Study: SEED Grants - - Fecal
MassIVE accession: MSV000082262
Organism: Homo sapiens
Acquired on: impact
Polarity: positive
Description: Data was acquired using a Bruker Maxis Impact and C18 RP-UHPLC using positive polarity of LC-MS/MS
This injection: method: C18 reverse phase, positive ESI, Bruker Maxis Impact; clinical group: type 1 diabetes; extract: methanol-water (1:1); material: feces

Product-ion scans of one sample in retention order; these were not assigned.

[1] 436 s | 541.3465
<peaks>
133.0898  2
144.0787  1
166.0916  1
198.9736  1
233.0688  1
277.0999  1
375.1976  1
419.2181  1
447.2267  1
465.2281  1
479.2349  2
481.3638  1
483.2935  1
537.2429  1
538.1586  1
538.2527  19
538.3421  7
538.8420  5
539.2589  6
539.3422  2
541.3472  100
</peaks>

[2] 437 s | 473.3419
<peaks>
89.0614  2
144.0764  2
207.1459  2
233.0715  2
329.2004  2
450.2894  3
471.3253  5
473.3452  100
</peaks>

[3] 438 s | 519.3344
<peaks>
133.0862  2
333.1846  1
355.2195  1
516.3232  8
516.8318  5
517.3718  54
519.3339  100
</peaks>

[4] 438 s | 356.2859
<peaks>
141.1260  4
147.1178  2
337.1984  2
356.2860  100
</peaks>

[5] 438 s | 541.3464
<peaks>
133.0899  1
144.0804  1
177.1096  1
242.2814  1
289.1642  1
333.1874  1
343.2186  1
355.2196  3
356.2053  1
373.2298  2
374.2299  1
405.1941  2
423.2014  1
479.2384  3
480.2464  1
538.1811  2
538.2538  24
538.3365  4
538.8378  3
539.2563  9
539.3386  3
541.3472  100
</peaks>

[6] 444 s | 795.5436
<peaks>
795.2689  1
795.5445  100
</peaks>

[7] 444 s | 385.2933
<peaks>
149.0572  5
181.0394  5
207.0559  6
233.0712  7
277.0943  6
337.2056  5
355.2153  20
356.2194  8
362.2318  6
373.2274  10
383.2879  6
385.2943  100
</peaks>

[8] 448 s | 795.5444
<peaks>
795.1185  1
795.3077  1
795.5442  100
</peaks>

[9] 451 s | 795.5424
<peaks>
337.1120  1
793.4718  1
793.5344  1
795.5433  100
</peaks>

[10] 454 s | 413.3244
<peaks>
410.4725  15
411.3096  2
411.4744  10
413.3245  100
</peaks>

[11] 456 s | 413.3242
<peaks>
410.4734  16
411.3060  4
411.4755  8
413.3239  100
</peaks>

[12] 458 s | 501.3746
<peaks>
319.1960  7
337.2054  18
338.2099  5
355.2245  3
393.2289  2
484.3890  2
485.3459  2
499.3076  2
499.3622  8
501.3754  100
</peaks>

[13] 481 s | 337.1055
<peaks>
155.0036  2
203.0192  2
319.1885  2
335.1811  4
337.1057  100
</peaks>

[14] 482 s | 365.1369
<peaks>
243.1028  4
319.1946  21
320.1970  3
337.2064  100
338.2080  25
339.2098  3
342.1965  2
355.2145  12
356.2225  3
365.1366  75
</peaks>

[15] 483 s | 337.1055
<peaks>
296.1515  2
319.1969  4
335.1804  3
337.1056  100
</peaks>

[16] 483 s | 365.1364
<peaks>
243.0979  6
319.1971  22
320.1963  5
337.2053  99
338.2097  21
355.2111  13
365.1361  100
</peaks>

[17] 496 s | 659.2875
<peaks>
657.4169  6
657.4609  13
659.2881  100
</peaks>

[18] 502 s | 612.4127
<peaks>
609.3291  4
609.4214  6
612.4169  100
</peaks>

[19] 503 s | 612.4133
<peaks>
609.4116  5
612.4162  100
</peaks>

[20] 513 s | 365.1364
<peaks>
90.9780  6
158.9664  6
243.0960  7
339.2200  17
340.2194  3
357.2300  7
365.1365  100
</peaks>

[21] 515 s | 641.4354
<peaks>
322.8647  3
390.8539  3
460.8134  4
641.4376  100
</peaks>

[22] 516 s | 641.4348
<peaks>
308.9033  4
460.8120  4
462.8119  3
638.4425  3
639.3995  4
639.4765  3
641.4363  100
</peaks>

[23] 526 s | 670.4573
<peaks>
490.8233  3
670.4580  100
</peaks>

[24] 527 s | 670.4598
<peaks>
667.5129  3
667.9727  2
670.4554  100
</peaks>

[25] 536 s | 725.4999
<peaks>
438.2935  4
706.4906  5
722.4752  6
723.4749  5
725.4984  100
</peaks>

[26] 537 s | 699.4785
<peaks>
158.9646  5
184.0699  6
226.9519  14
337.1053  3
559.4734  3
631.4736  3
699.4784  100
</peaks>

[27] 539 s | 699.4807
<peaks>
158.9658  3
164.0113  2
184.0721  5
226.9508  6
490.8185  2
537.4855  2
699.4781  100
</peaks>

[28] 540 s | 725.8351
<peaks>
438.2714  3
467.3082  3
621.4263  4
722.4882  3
723.4655  4
725.8343  100
</peaks>

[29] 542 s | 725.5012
<peaks>
677.2233  3
722.4663  3
723.4808  3
725.4996  100
</peaks>

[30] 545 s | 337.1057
<peaks>
298.3120  15
335.1822  5
337.1057  100
</peaks>

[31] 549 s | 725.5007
<peaks>
273.1873  2
380.2490  2
389.2495  2
409.2697  2
438.2910  3
467.3032  2
496.3398  3
621.4182  2
706.1511  3
723.5048  2
725.5003  100
</peaks>

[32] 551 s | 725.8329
<peaks>
186.1280  1
389.2531  2
390.8575  2
409.7711  1
410.2802  1
438.2895  2
447.2956  2
467.3097  4
496.3504  1
525.8560  1
550.7768  1
554.8714  1
563.3820  1
679.4597  2
723.4808  2
725.8326  100
</peaks>

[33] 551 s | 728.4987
<peaks>
725.5004  84
725.6142  2
725.6990  2
725.8340  100
726.1689  76
726.5039  34
726.8367  14
728.5012  53
</peaks>

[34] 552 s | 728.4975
<peaks>
725.5000  75
725.8338  100
726.1680  65
726.5015  31
726.8348  11
728.4978  63
</peaks>

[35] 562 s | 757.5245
<peaks>
216.9243  4
226.9533  6
447.2896  2
715.5076  3
725.8392  2
755.4999  2
757.5217  100
</peaks>

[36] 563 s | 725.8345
<peaks>
117.0909  1
186.1260  1
313.1989  1
351.2323  1
380.2511  1
380.7514  1
389.2516  1
409.2651  1
409.7693  1
438.2885  1
438.7858  1
447.2901  1
467.3068  1
467.8067  1
496.8353  1
505.3380  1
525.3528  2
525.8506  1
554.3698  1
563.3732  1
679.4592  1
725.8342  100
</peaks>

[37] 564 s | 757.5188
<peaks>
117.0934  1
184.0720  2
216.9230  1
226.9515  3
337.1044  1
505.3339  1
563.3726  1
754.4703  1
755.5120  1
755.5803  1
757.5197  100
</peaks>

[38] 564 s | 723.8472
<peaks>
175.1292  38
226.9524  55
313.1940  31
409.2678  100
409.7714  42
438.2705  35
438.7876  49
447.2986  42
467.3063  69
467.8166  63
496.3283  65
505.3381  34
525.8251  35
554.3733  46
554.8760  32
583.4077  31
588.7605  36
621.4159  45
679.4681  41
720.5150  41
720.6143  33
721.4720  59
</peaks>

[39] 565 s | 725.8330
<peaks>
157.1051  1
371.2431  1
380.2496  1
389.2486  1
409.2683  1
409.7688  1
437.2834  1
438.2909  2
447.2978  2
458.8468  1
467.3110  2
467.8083  1
496.3321  1
496.8404  1
505.3380  1
525.3484  1
525.8481  1
554.3737  1
554.8773  1
563.3848  1
679.4598  1
725.8333  100
</peaks>

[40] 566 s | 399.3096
<peaks>
398.3421  34
399.2491  5
399.3091  100
</peaks>

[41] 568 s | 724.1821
<peaks>
117.0930  92
175.1324  65
331.2094  45
371.2429  67
380.2458  77
389.2576  53
409.7645  60
438.2884  77
447.2891  72
467.3115  100
467.8094  83
496.3330  76
525.3491  70
554.3768  63
563.3746  48
583.3973  53
621.4224  56
679.4582  82
720.9794  86
721.4901  92
722.4688  89
722.5204  47
</peaks>

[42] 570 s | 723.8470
<peaks>
117.0913  50
157.1248  35
226.9516  45
313.1964  37
351.2287  41
380.2446  70
389.2528  77
409.2650  95
438.2938  100
447.2982  84
467.3055  62
467.8044  65
496.3336  85
505.3362  57
525.3479  81
554.3777  54
563.3774  60
612.4146  47
720.4892  63
720.6191  38
720.9763  34
721.4846  84
</peaks>

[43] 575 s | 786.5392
<peaks>
117.0904  2
186.1274  2
226.9498  3
233.1739  1
365.1377  1
389.2480  1
398.8754  2
420.8536  1
447.2854  2
466.8589  2
490.8177  1
534.8444  1
558.8012  1
602.8369  1
692.8162  1
717.5066  8
718.5103  3
719.5280  1
783.6113  1
784.2836  1
784.4955  2
786.5422  100
</peaks>

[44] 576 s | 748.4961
<peaks>
216.9226  3
270.9813  5
725.5021  86
725.8329  100
726.1678  61
726.5021  39
726.8408  16
727.1758  6
744.8471  14
745.1807  24
745.5151  15
745.8396  5
746.1790  3
</peaks>

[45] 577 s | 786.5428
<peaks>
184.0721  1
226.9527  2
398.8813  1
447.2954  1
466.8615  2
490.8076  1
505.3371  1
558.8093  1
563.3861  1
621.4087  1
679.4755  1
715.5059  1
717.5052  4
718.5021  2
719.5172  2
784.5087  1
786.5421  100
</peaks>

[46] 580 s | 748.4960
<peaks>
226.9528  7
678.6105  6
725.5001  68
725.7375  3
725.8354  100
726.1696  49
726.5032  32
726.8364  12
727.1610  3
727.5214  3
744.5222  3
744.8446  21
745.1757  23
745.3188  3
745.5187  23
745.8450  10
746.1842  7
746.5350  3
746.8489  3
</peaks>

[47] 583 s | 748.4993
<peaks>
129.9861  4
158.9652  8
216.9299  4
226.9528  8
270.9764  5
678.6237  5
725.4272  4
725.4988  91
725.8325  100
726.1652  77
726.5013  32
726.8383  23
744.8488  57
745.1816  60
745.5176  51
745.8495  14
746.1870  11
</peaks>

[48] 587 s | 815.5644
<peaks>
226.9506  4
337.1094  4
563.3691  1
815.5632  100
</peaks>

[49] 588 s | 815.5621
<peaks>
117.0912  1
158.9658  1
175.1319  1
226.9538  3
337.0998  2
390.8557  1
447.2963  1
564.3672  1
621.4222  1
678.6056  1
813.6027  1
815.5639  100
</peaks>

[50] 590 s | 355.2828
<peaks>
90.9761  19
240.9185  5
355.2825  100
</peaks>

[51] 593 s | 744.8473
<peaks>
90.9785  2
158.9637  3
216.9234  2
226.9512  11
265.9644  6
270.9756  3
409.7772  3
467.3081  5
496.8340  3
725.4993  24
725.8295  34
726.0929  2
726.1718  18
726.5006  10
741.5032  3
741.5693  2
744.8463  100
</peaks>

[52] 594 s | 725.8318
<peaks>
99.0816  1
158.9681  1
216.9221  1
226.9499  1
313.1957  1
388.8558  1
409.7670  1
430.8462  1
438.2893  2
447.2916  1
467.3117  1
496.3275  2
505.3302  1
525.3456  2
525.8539  1
621.4249  1
679.4608  1
722.4819  1
723.5026  1
723.5705  1
725.8341  100
</peaks>

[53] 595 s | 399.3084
<peaks>
90.9741  4
129.9892  9
397.3145  6
399.3074  100
</peaks>

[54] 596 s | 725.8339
<peaks>
90.9769  1
117.0911  1
158.9652  2
226.9514  2
380.2440  2
388.8531  1
438.2907  2
438.7893  1
467.3107  1
496.3366  2
496.8299  1
722.4770  1
723.5626  1
724.2388  1
725.8337  100
</peaks>

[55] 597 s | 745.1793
<peaks>
129.9860  2
158.9654  3
216.9270  2
226.9516  6
265.9612  3
270.9774  1
409.2670  1
438.2888  1
496.3323  2
554.3702  1
583.3862  1
725.4979  12
725.8361  13
726.1687  7
726.4951  6
726.8466  1
743.5693  2
745.1797  100
</peaks>

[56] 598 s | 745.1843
<peaks>
117.0917  1
129.9903  1
158.9666  1
226.9500  4
255.1575  1
265.9597  2
438.2923  1
467.3037  1
496.3295  1
554.3740  1
583.8978  1
679.4630  1
725.5018  8
725.8315  8
726.1655  6
726.5032  3
726.8398  1
742.3175  1
743.1824  1
745.1810  100
</peaks>

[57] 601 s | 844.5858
<peaks>
117.0937  1
157.1032  1
186.1226  1
226.9527  4
505.3394  1
563.3765  1
842.0667  1
844.5833  100
</peaks>

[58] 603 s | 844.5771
<peaks>
158.9648  1
226.9536  3
265.9633  1
447.2946  1
505.3305  1
621.4282  1
679.4574  1
737.5036  1
842.5943  1
843.0630  1
844.5826  100
</peaks>

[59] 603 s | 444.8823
<peaks>
107.9689  6
179.0711  5
443.3344  100
</peaks>

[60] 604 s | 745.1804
<peaks>
117.0927  1
158.9672  1
186.1281  1
226.9539  2
265.9631  1
389.2514  1
409.2645  1
409.7733  1
438.2899  1
447.2995  1
467.3120  1
496.3276  1
505.3362  1
525.3530  1
525.8463  1
583.3892  1
725.5021  2
725.8370  1
726.1656  1
737.4976  1
741.9039  1
745.1808  100
</peaks>

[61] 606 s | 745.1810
<peaks>
129.9937  1
158.9640  1
226.9510  2
265.9645  1
380.2531  1
409.2702  2
409.7758  1
438.2855  1
447.2961  1
467.3100  1
496.3317  1
496.8341  1
505.3391  1
525.3560  1
554.3737  1
554.8874  1
679.4648  1
725.4926  2
725.8301  1
726.1675  1
737.5085  1
745.1816  100
</peaks>

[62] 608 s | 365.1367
<peaks>
90.9775  99
105.0342  6
158.9643  66
226.9520  32
243.0988  9
365.1352  100
</peaks>

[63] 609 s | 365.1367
<peaks>
90.9779  100
158.9652  72
226.9539  28
243.1000  10
363.2190  5
365.1361  61
</peaks>
